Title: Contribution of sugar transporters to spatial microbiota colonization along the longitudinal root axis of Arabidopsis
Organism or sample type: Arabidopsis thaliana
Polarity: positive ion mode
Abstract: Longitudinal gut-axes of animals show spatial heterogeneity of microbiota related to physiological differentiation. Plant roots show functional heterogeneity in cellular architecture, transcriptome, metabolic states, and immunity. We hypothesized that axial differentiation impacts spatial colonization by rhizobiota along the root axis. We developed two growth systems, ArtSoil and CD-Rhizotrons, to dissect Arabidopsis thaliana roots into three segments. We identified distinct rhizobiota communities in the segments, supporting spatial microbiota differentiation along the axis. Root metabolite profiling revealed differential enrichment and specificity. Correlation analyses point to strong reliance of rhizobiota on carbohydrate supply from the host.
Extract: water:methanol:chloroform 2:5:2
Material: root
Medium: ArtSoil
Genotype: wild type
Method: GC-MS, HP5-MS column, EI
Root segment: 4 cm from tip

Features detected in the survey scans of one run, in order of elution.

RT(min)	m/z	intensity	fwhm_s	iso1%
5.23	159.082	3.6e3	1	-
5.24	229.069	1.8e4	1	15
5.24	140.029	1.1e4	1	5
5.24	120.061	7.9e3	1	-
5.24	90.034	7.2e3	1	-
5.24	143.010	5.7e3	1	10
5.24	199.054	2.7e3	1	-
5.24	103.054	9.5e3	1	-
5.24	118.046	8.5e3	3	-
5.26	192.111	3.0e3	4	-
5.26	181.078	3.5e3	2	-
5.26	119.073	1.9e4	1	-
5.26	72.036	1.8e4	2	-
5.26	157.055	1.8e4	1	-
5.26	125.030	1.6e4	1	-
5.26	156.048	1.5e4	1	-
5.26	61.012	1.3e4	3	-
5.26	123.034	1.3e4	1	-
5.26	96.006	1.1e4	2	-
5.26	63.005	1.1e4	3	-
5.26	104.050	1.0e4	1	-
5.26	216.062	9.2e3	1	-
5.26	64.011	7.2e3	11	-
5.26	126.023	6.7e3	1	-
5.26	105.025	6.5e3	1	-
5.26	87.050	6.4e3	1	-
5.26	120.078	5.3e3	1	-
5.26	117.050	5.3e3	2	-
5.26	70.019	4.7e3	3	-
5.26	102.033	4.3e3	1	-
5.26	83.022	3.9e3	1	-
5.26	111.025	3.3e3	1	-
5.26	181.076	3.2e3	1	-
5.26	71.029	3.1e3	2	-
5.26	231.073	3.0e3	1	-
5.26	137.048	2.9e3	1	-
5.26	120.029	2.7e3	2	-
5.26	92.029	2.7e3	1	-
5.26	71.985	2.4e3	2	-
5.26	114.070	2.4e3	1	-
5.26	152.034	2.4e3	1	-
5.26	134.145	2.2e3	19	-
5.27	113.049	2.9e3	3	-
5.27	69.965	2.3e3	2	-
5.27	127.021	9.1e3	26	-
5.27	113.046	3.2e3	4	-
5.28	132.044	2.8e3	2	-
5.28	162.073	2.3e3	8	-
5.28	150.051	2.8e3	6	-
5.29	87.045	2.7e3	2	-
5.29	119.033	5.7e3	9	-
5.29	178.992	5.4e3	1	-
5.29	176.088	2.9e3	7	-
5.29	103.001	2.8e3	2	-
5.29	131.035	1.6e4	2	-
5.29	250.990	1.3e4	1	27
5.29	249.983	1.2e4	1	-
5.29	124.995	7.6e3	1	-
5.29	126.014	5.9e3	21	-
5.29	193.980	5.5e3	1	-
5.29	234.967	5.1e3	1	-
5.29	115.002	4.7e3	2	-
5.29	162.967	4.5e3	1	-
5.29	202.999	4.5e3	1	-
5.29	118.995	4.3e3	2	-
5.29	102.964	4.0e3	1	-
5.29	268.012	4.0e3	1	-
5.29	299.056	3.8e3	1	-
5.29	133.511	3.7e3	1	-
5.29	194.979	3.6e3	1	-
5.29	164.977	3.1e3	2	-
5.29	192.111	2.8e3	2	-
5.29	80.995	2.2e3	11	-
5.30	175.037	1.4e4	1	-
5.30	189.018	1.3e4	1	21
5.30	285.040	5.3e3	2	22
5.30	117.018	4.5e3	1	-
5.30	159.112	4.3e3	1	-
5.30	174.041	3.4e3	1	-
5.30	176.037	2.5e3	1	-
5.30	262.109	9.5e3	1	-
5.30	80.044	8.7e3	85	-
5.31	77.100	5.1e3	45	-
5.32	160.040	1.7e4	1	11
5.32	100.006	3.7e3	3	-
5.33	87.042	2.2e3	5	-
5.36	131.062	5.4e3	4	-
5.36	103.052	2.4e3	6	-
5.36	132.080	8.0e3	1	-
5.36	100.012	3.0e3	6	-
5.36	101.062	2.5e3	6	-
5.37	159.104	3.7e3	6	-
5.37	131.033	8.6e3	7	-
5.37	144.080	4.6e3	8	-
5.38	133.037	2.4e3	2	-
5.41	235.095	3.3e3	1	-
5.42	207.033	3.4e3	1	-
5.43	117.069	5.4e3	1	-
5.44	69.068	1.0e4	2	10
5.44	84.091	4.3e3	2	-
5.44	83.083	3.4e3	3	-
5.46	83.005	1.9e4	1	-
5.46	85.021	8.2e3	1	-
5.47	84.024	6.4e3	1	-
5.47	98.027	3.9e3	2	-
5.47	70.014	2.8e3	2	-
5.47	207.029	9.5e3	2	23
5.48	147.170	4.2e3	7	-
5.50	116.051	1.1e4	1	-
5.50	144.045	9.1e3	2	15
5.50	88.020	5.2e3	2	-
5.50	100.056	5.1e3	1	-
5.50	129.035	4.1e3	1	-
5.52	131.064	4.1e3	1	-
5.52	190.999	2.8e3	1	-
5.52	192.983	2.2e3	1	-
5.53	265.016	6.8e3	1	-
5.53	248.985	3.8e3	1	-
5.54	67.053	1.2e4	1	9
5.54	82.076	1.0e4	1	-
5.55	83.084	6.7e3	2	-
5.55	131.039	7.4e3	2	-
5.56	69.069	1.1e4	2	-
5.56	84.092	4.1e3	2	-
5.56	61.010	1.4e4	2	-
5.57	122.062	2.5e3	1	-
5.57	92.016	2.4e3	2	-
5.57	116.086	2.3e3	1	-
5.57	100.019	2.8e3	4	-
5.57	70.019	2.5e3	6	-
5.58	131.033	7.5e3	6	-
5.62	131.062	4.1e3	5	-
5.63	71.085	2.7e3	1	-
5.70	102.071	5.5e3	4	-
5.70	131.066	4.1e3	2	-
5.74	89.037	3.0e3	2	-
5.75	116.051	2.8e3	1	-
5.75	150.066	2.4e3	1	-
5.75	136.050	2.3e3	1	-
5.75	160.077	1.2e4	1	14
5.75	86.058	1.1e4	1	-
5.75	142.066	6.6e3	1	-
5.75	100.055	2.6e3	1	-
5.76	131.034	7.5e3	10	-
5.81	88.056	8.1e3	1	-
5.81	160.100	5.0e3	1	-
5.81	89.042	3.6e3	2	-
5.81	113.051	2.5e3	2	-
5.83	167.072	1.5e4	1	-
5.83	122.003	1.1e4	1	-
5.83	136.023	5.6e3	1	-
5.83	97.046	3.4e3	1	-
5.83	137.026	2.7e3	1	-
5.83	83.030	2.6e3	2	-
5.83	93.056	2.4e3	2	-
5.83	168.072	2.3e3	1	-
5.83	95.030	2.3e3	2	-
5.85	190.999	1.7e4	1	18
5.85	225.040	1.3e4	1	20
5.85	279.067	8.0e3	1	-
5.85	131.036	8.0e3	1	-
5.85	247.006	5.6e3	1	-
5.85	210.025	5.6e3	1	-
5.85	263.037	5.1e3	1	29
5.85	189.019	4.1e3	1	-
5.85	133.013	3.8e3	1	-
5.85	176.986	2.6e3	1	-
5.85	280.067	2.6e3	1	-
5.87	154.030	2.5e3	1	-
5.89	131.033	5.8e3	2	-
5.89	131.065	3.4e3	2	-
5.91	131.037	6.5e3	1	-
5.93	131.064	3.3e3	2	-
5.94	83.047	2.9e3	1	13
5.96	131.037	6.8e3	1	-
5.97	208.031	2.5e3	3	-
5.97	174.055	9.7e3	1	14
5.97	89.040	2.8e3	2	-
5.97	208.028	2.6e3	3	-
5.98	74.017	3.8e3	2	-
5.99	72.051	7.8e3	1	-
6.02	70.076	2.7e3	2	-
6.02	71.084	6.6e3	1	-
6.02	151.054	4.7e3	1	18
6.02	85.100	3.8e3	1	7
6.05	298.095	5.6e3	1	-
6.05	210.025	1.3e4	1	-
6.05	211.018	4.6e3	2	-
6.05	115.002	2.7e3	2	-
6.06	279.067	1.8e4	1	29
6.06	247.005	1.4e4	1	28
6.06	189.019	8.8e3	1	-
6.06	263.036	8.1e3	1	-
6.06	133.012	7.7e3	1	-
6.06	226.040	7.0e3	1	-
6.06	176.985	5.8e3	1	-
6.06	133.042	5.2e3	1	-
6.06	265.049	4.9e3	2	-
6.06	227.037	4.3e3	1	-
6.06	117.018	4.0e3	1	-
6.06	203.033	3.2e3	2	-
6.06	162.968	3.0e3	1	-
6.06	205.048	2.8e3	1	-
6.06	264.037	2.6e3	1	-
6.07	131.065	1.4e4	1	-
6.07	60.024	1.3e4	1	-
6.07	187.086	1.2e4	1	12
6.07	64.011	1.2e4	2	-
6.07	132.062	4.9e3	1	-
6.07	104.013	4.4e3	1	-
6.07	91.034	3.4e3	1	-
6.07	145.041	2.9e3	1	-
6.07	80.996	2.7e3	1	-
6.07	63.005	1.2e4	2	-
6.07	118.046	7.8e3	1	-
6.07	88.055	6.0e3	1	-
6.07	100.020	4.4e3	1	-
6.07	88.018	3.6e3	1	-
6.08	71.084	3.3e3	2	-
6.10	74.971	4.1e3	1	-
6.10	86.971	3.6e3	2	-
6.10	103.052	3.1e3	2	-
6.10	101.994	2.9e3	2	-
6.11	75.104	1.8e4	2	7
6.11	115.004	1.5e4	1	16
6.11	203.053	1.4e4	1	18
6.11	151.041	1.4e4	1	12
6.11	66.521	1.4e4	1	-
6.11	103.002	1.2e4	1	-
6.11	67.017	1.2e4	1	-
6.11	135.038	8.2e3	1	-
6.11	87.024	7.9e3	1	-
6.11	70.022	6.2e3	1	-
6.11	105.015	5.9e3	1	-
6.11	88.534	5.4e3	2	-
6.11	102.043	5.2e3	1	-
6.11	91.054	4.8e3	1	-
6.11	71.030	4.8e3	2	-
6.11	94.015	4.4e3	1	-
6.11	89.033	4.1e3	1	-
6.11	176.059	4.0e3	1	-
6.11	116.062	3.7e3	2	-
6.11	87.058	3.6e3	2	-
6.11	102.965	3.4e3	1	-
6.11	100.987	2.7e3	1	-
6.11	113.023	2.6e3	1	-
6.11	85.044	2.3e3	2	-
6.12	129.069	8.9e3	1	-
6.12	173.097	5.1e3	2	18
6.12	143.050	3.9e3	2	-
6.13	242.078	3.0e3	1	-
6.13	168.060	8.3e3	1	7
6.13	108.024	6.0e3	1	-
6.13	135.044	5.6e3	2	-
6.13	118.047	5.1e3	1	-
6.14	128.087	3.3e3	5	-
6.17	221.080	7.0e3	1	-
6.19	131.047	1.1e4	1	-
6.19	118.041	3.4e3	1	-
6.20	129.035	5.7e3	1	-
6.20	81.068	3.3e3	1	-
6.20	132.055	3.2e3	2	-
6.20	147.173	2.8e3	2	-
6.23	131.032	5.8e3	1	-
6.25	105.030	2.5e3	2	-
6.26	177.072	9.6e3	2	15
6.26	150.051	2.5e3	2	-
6.26	66.020	1.0e4	1	-
6.26	177.073	9.2e3	2	16
6.26	131.035	7.8e3	6	-
6.26	205.066	5.0e3	2	-
6.26	161.079	3.3e3	2	-
6.27	193.008	5.7e3	1	18
6.27	208.027	4.4e3	1	-
6.27	190.998	2.8e3	1	-
6.27	207.029	1.8e4	1	21
6.27	237.042	6.6e3	2	-
6.27	281.098	5.7e3	1	-
6.27	209.016	5.0e3	2	18
6.33	79.120	5.0e3	114	-
6.33	200.124	2.3e3	2	-
6.39	156.081	2.9e3	2	-
6.39	146.069	2.6e3	1	-
6.39	154.029	3.0e3	2	-
6.40	69.040	4.0e3	1	-
6.40	100.085	3.3e3	2	-
6.41	71.060	9.4e3	2	-
6.41	110.019	8.7e3	2	6
6.41	128.079	6.9e3	2	-
6.41	217.070	4.0e3	1	-
6.41	170.021	3.5e3	1	-
6.42	131.037	6.1e3	5	-
6.45	173.097	1.7e4	1	16
6.45	130.071	1.5e4	1	-
6.45	117.071	1.1e4	1	-
6.45	155.086	1.0e4	1	17
6.45	115.055	6.9e3	1	-
6.45	144.094	5.9e3	1	19
6.45	81.068	4.1e3	1	-
6.45	131.071	3.3e3	1	-
6.46	154.029	1.0e4	1	11
6.50	201.126	4.2e3	1	19
6.50	201.128	4.2e3	1	-
6.50	83.084	2.6e3	2	-
6.51	113.094	1.3e4	1	12
6.51	95.084	6.5e3	1	10
6.51	71.084	4.9e3	1	-
6.51	70.076	2.5e3	1	-
6.53	131.064	2.6e3	1	-
6.53	131.032	5.3e3	1	-
6.54	105.031	6.0e3	2	11
6.56	187.148	5.3e3	1	-
6.56	103.054	3.5e3	2	-
6.56	151.038	1.5e4	1	-
6.56	245.038	5.2e3	1	-
6.56	133.013	4.2e3	1	-
6.56	274.049	4.0e3	1	-
6.56	151.996	3.6e3	2	-
6.56	152.035	2.9e3	1	-
6.57	274.046	4.1e3	1	18
6.57	151.993	3.5e3	2	-
6.58	190.103	2.5e3	2	-
6.58	71.084	2.3e3	2	-
6.59	133.042	3.0e3	3	-
6.59	204.083	1.8e4	1	18
6.59	131.034	1.0e4	5	-
6.59	66.020	7.5e3	3	-
6.59	205.083	3.5e3	1	-
6.75	97.088	1.6e4	1	9
6.75	102.072	1.5e4	2	-
6.75	154.120	1.3e4	1	15
6.75	155.013	1.2e4	1	13
6.75	139.133	1.0e4	1	-
6.75	240.027	8.4e3	1	19
6.75	225.055	7.1e3	2	23
6.75	278.100	6.1e3	1	25
6.75	332.070	5.3e3	2	28
6.75	67.053	4.8e3	2	-
6.75	81.067	4.5e3	2	-
6.75	221.080	4.2e3	2	23
6.75	87.066	4.1e3	1	-
6.75	94.064	4.0e3	1	-
6.75	96.082	3.8e3	1	-
6.75	88.018	3.7e3	1	-
6.75	122.095	3.1e3	2	-
6.75	95.081	2.9e3	1	-
6.75	105.066	2.9e3	1	-
6.75	138.125	2.9e3	1	-
6.75	204.086	2.3e3	2	-
6.75	83.084	1.2e4	1	-
6.75	124.109	9.2e3	1	9
6.75	82.065	9.2e3	1	-
6.75	169.143	7.5e3	1	14
6.75	131.035	5.8e3	15	-
6.75	69.068	5.0e3	2	-
6.75	126.089	4.6e3	1	-
6.75	105.017	3.8e3	2	-
6.75	141.112	3.2e3	1	-
6.75	111.102	3.1e3	1	-
6.80	325.108	1.0e4	1	34
6.80	265.016	6.8e3	1	26
6.80	207.029	5.6e3	2	-
6.80	248.985	4.3e3	2	-
6.80	248.983	4.0e3	2	-
6.80	190.998	2.3e3	2	-
6.82	69.067	4.9e3	2	-
6.82	97.088	1.4e4	2	-
6.82	154.120	1.1e4	1	11
6.82	139.133	1.1e4	1	-
6.82	83.084	1.0e4	2	-
6.82	124.110	7.8e3	2	11
6.82	82.065	7.6e3	2	-
6.82	169.143	6.6e3	2	13
6.82	67.053	4.9e3	2	-
6.82	81.067	4.7e3	2	-
6.82	126.089	3.8e3	2	-
6.82	96.083	3.5e3	2	-
6.82	94.064	3.4e3	2	-
6.82	87.066	3.3e3	2	-
6.82	111.102	2.7e3	2	-
6.82	141.111	2.5e3	2	-
6.82	122.096	2.5e3	2	-
6.82	138.126	2.4e3	2	-
6.82	93.066	2.4e3	2	-
6.82	95.080	2.3e3	2	-
6.85	100.037	5.3e3	2	13
6.85	115.060	3.6e3	2	10
6.86	171.080	2.4e3	2	-
6.89	131.036	6.2e3	4	-
6.89	133.024	2.4e3	2	-
6.90	145.065	3.0e3	2	-
6.90	133.012	2.4e3	2	-
6.92	125.039	5.0e3	1	-
6.92	169.028	3.2e3	1	13
6.93	110.019	8.7e3	2	6
6.93	225.054	5.4e3	1	21
6.93	221.080	3.9e3	1	19
6.93	205.048	3.0e3	2	-
6.93	157.065	2.5e3	1	18
6.94	341.010	2.4e3	2	-
